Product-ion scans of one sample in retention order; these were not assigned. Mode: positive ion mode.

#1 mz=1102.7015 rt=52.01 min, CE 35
<peaks>
#1 m/z 339.1574; int 12
#2 m/z 357.1830; int 3
#3 m/z 373.3122; int 5
#4 m/z 391.3315; int 6
#5 m/z 485.3057; int 24
#6 m/z 486.2705; int 32
#7 m/z 487.3509; int 8
#8 m/z 504.3443; int 3
#9 m/z 505.2302; int 4
#10 m/z 514.2307; int 6
#11 m/z 536.3185; int 4
#12 m/z 537.2754; int 3
#13 m/z 598.3677; int 4
#14 m/z 607.3038; int 7
#15 m/z 608.2725; int 8
#16 m/z 633.2977; int 5
#17 m/z 647.2643; int 27
#18 m/z 648.3656; int 43
#19 m/z 665.2390; int 98
#20 m/z 666.2607; int 100
#21 m/z 745.4559; int 5
#22 m/z 746.3794; int 4
#23 m/z 860.2915; int 5
#24 m/z 874.5088; int 4
#25 m/z 875.4764; int 6
#26 m/z 891.4443; int 6
#27 m/z 892.4603; int 13
#28 m/z 893.3081; int 5
#29 m/z 971.4862; int 12
#30 m/z 989.4541; int 7
#31 m/z 1044.4028; int 18
#32 m/z 1059.6349; int 3
#33 m/z 1074.6602; int 9
#34 m/z 1075.6108; int 4
#35 m/z 1083.6914; int 16
#36 m/z 1084.6807; int 65
</peaks>

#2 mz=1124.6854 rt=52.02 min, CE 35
<peaks>
#1 m/z 863.5492; int 2
#2 m/z 864.5095; int 2
#3 m/z 994.5857; int 5
#4 m/z 995.5425; int 7
#5 m/z 1037.6971; int 2
#6 m/z 1038.7549; int 3
#7 m/z 1065.6317; int 61
#8 m/z 1066.6307; int 100
#9 m/z 1067.6838; int 3
#10 m/z 1095.6399; int 2
#11 m/z 1096.6238; int 4
#12 m/z 1105.6482; int 14
#13 m/z 1106.6201; int 24
</peaks>

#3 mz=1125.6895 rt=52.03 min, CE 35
<peaks>
#1 m/z 864.4755; int 2
#2 m/z 995.6641; int 8
#3 m/z 996.6342; int 6
#4 m/z 1038.6553; int 4
#5 m/z 1039.7275; int 4
#6 m/z 1066.6416; int 99
#7 m/z 1067.6321; int 100
#8 m/z 1096.6698; int 3
#9 m/z 1097.6342; int 4
#10 m/z 1106.6393; int 21
#11 m/z 1107.6633; int 27
</peaks>

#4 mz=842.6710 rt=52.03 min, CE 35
<peaks>
#1 m/z 599.5541; int 2
#2 m/z 662.5514; int 14
#3 m/z 680.4521; int 100
#4 m/z 824.5568; int 3
#5 m/z 825.7684; int 4
</peaks>

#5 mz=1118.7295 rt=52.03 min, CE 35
<peaks>
#1 m/z 394.3630; int 5
#2 m/z 494.3374; int 6
#3 m/z 521.0637; int 9
#4 m/z 554.1294; int 5
#5 m/z 598.6742; int 7
#6 m/z 602.5442; int 15
#7 m/z 629.2652; int 8
#8 m/z 652.2111; int 11
#9 m/z 654.2484; int 9
#10 m/z 669.0018; int 5
#11 m/z 719.4780; int 9
#12 m/z 763.6138; int 15
#13 m/z 805.7165; int 7
#14 m/z 814.3743; int 5
#15 m/z 833.5978; int 6
#16 m/z 868.6115; int 11
#17 m/z 877.4766; int 18
#18 m/z 910.3146; int 22
#19 m/z 910.9945; int 13
#20 m/z 916.5952; int 5
#21 m/z 948.9357; int 8
#22 m/z 962.8010; int 33
#23 m/z 964.4005; int 6
#24 m/z 999.4031; int 11
#25 m/z 1007.5669; int 17
#26 m/z 1009.0084; int 14
#27 m/z 1031.4258; int 11
#28 m/z 1034.4828; int 17
#29 m/z 1062.8662; int 8
#30 m/z 1074.3239; int 6
#31 m/z 1088.4886; int 8
#32 m/z 1089.9694; int 15
#33 m/z 1090.8999; int 26
#34 m/z 1091.6526; int 100
#35 m/z 1100.3080; int 5
#36 m/z 1101.0454; int 6
</peaks>

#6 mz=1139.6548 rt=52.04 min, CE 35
<peaks>
#1 m/z 1010.4561; int 4
#2 m/z 1053.5350; int 3
#3 m/z 1081.5897; int 100
#4 m/z 1082.6981; int 3
#5 m/z 1111.6519; int 3
#6 m/z 1121.5881; int 35
</peaks>

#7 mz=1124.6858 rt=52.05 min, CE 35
<peaks>
#1 m/z 994.6558; int 4
#2 m/z 995.6091; int 7
#3 m/z 1038.6841; int 4
#4 m/z 1065.6467; int 51
#5 m/z 1066.6346; int 100
#6 m/z 1095.6348; int 2
#7 m/z 1096.6528; int 5
#8 m/z 1105.6736; int 11
#9 m/z 1106.6152; int 27
</peaks>

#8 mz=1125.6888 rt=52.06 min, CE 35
<peaks>
#1 m/z 865.4968; int 3
#2 m/z 995.6034; int 5
#3 m/z 996.6328; int 8
#4 m/z 1039.5415; int 4
#5 m/z 1066.0295; int 13
#6 m/z 1066.7581; int 51
#7 m/z 1067.6411; int 100
#8 m/z 1097.6311; int 6
#9 m/z 1106.7341; int 11
#10 m/z 1107.6808; int 27
</peaks>

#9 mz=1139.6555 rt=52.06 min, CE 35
<peaks>
#1 m/z 1010.5540; int 5
#2 m/z 1053.6057; int 4
#3 m/z 1081.5842; int 100
#4 m/z 1082.6289; int 2
#5 m/z 1121.5886; int 39
</peaks>

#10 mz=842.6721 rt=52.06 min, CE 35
<peaks>
#1 m/z 509.2302; int 3
#2 m/z 599.5404; int 8
#3 m/z 662.5856; int 8
#4 m/z 680.4349; int 100
#5 m/z 704.0419; int 3
#6 m/z 824.5706; int 6
</peaks>

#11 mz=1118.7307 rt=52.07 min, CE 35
<peaks>
#1 m/z 485.0551; int 11
#2 m/z 488.2788; int 8
#3 m/z 575.5092; int 17
#4 m/z 587.5247; int 13
#5 m/z 589.6905; int 10
#6 m/z 613.3805; int 9
#7 m/z 654.2316; int 8
#8 m/z 694.6813; int 8
#9 m/z 712.6334; int 17
#10 m/z 736.3411; int 24
#11 m/z 782.6517; int 10
#12 m/z 793.3411; int 9
#13 m/z 798.7583; int 14
#14 m/z 833.8813; int 17
#15 m/z 849.2522; int 12
#16 m/z 877.1300; int 20
#17 m/z 878.4945; int 13
#18 m/z 884.8124; int 19
#19 m/z 892.2749; int 15
#20 m/z 894.9667; int 16
#21 m/z 896.6874; int 8
#22 m/z 901.2910; int 22
#23 m/z 920.5371; int 34
#24 m/z 960.7600; int 17
#25 m/z 962.4756; int 37
#26 m/z 1007.8354; int 10
#27 m/z 1008.6868; int 45
#28 m/z 1009.7192; int 13
#29 m/z 1019.8547; int 25
#30 m/z 1030.7484; int 12
#31 m/z 1073.6265; int 9
#32 m/z 1074.5374; int 29
#33 m/z 1088.9716; int 9
#34 m/z 1089.6240; int 19
#35 m/z 1091.6284; int 100
#36 m/z 1099.8254; int 44
</peaks>

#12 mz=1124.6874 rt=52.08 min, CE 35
<peaks>
#1 m/z 994.5868; int 3
#2 m/z 995.5734; int 8
#3 m/z 1038.6412; int 4
#4 m/z 1065.6497; int 44
#5 m/z 1066.6301; int 100
#6 m/z 1096.7128; int 4
#7 m/z 1105.7971; int 12
#8 m/z 1106.6326; int 21
</peaks>

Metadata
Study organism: Brassica oleracea var. capitata
Mass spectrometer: LTQ-FT (Thermo Fisher Scientific)
Sample: organism: Brassica oleracea var. capitata; cultivar: K7-705; tissue: leaf
Title: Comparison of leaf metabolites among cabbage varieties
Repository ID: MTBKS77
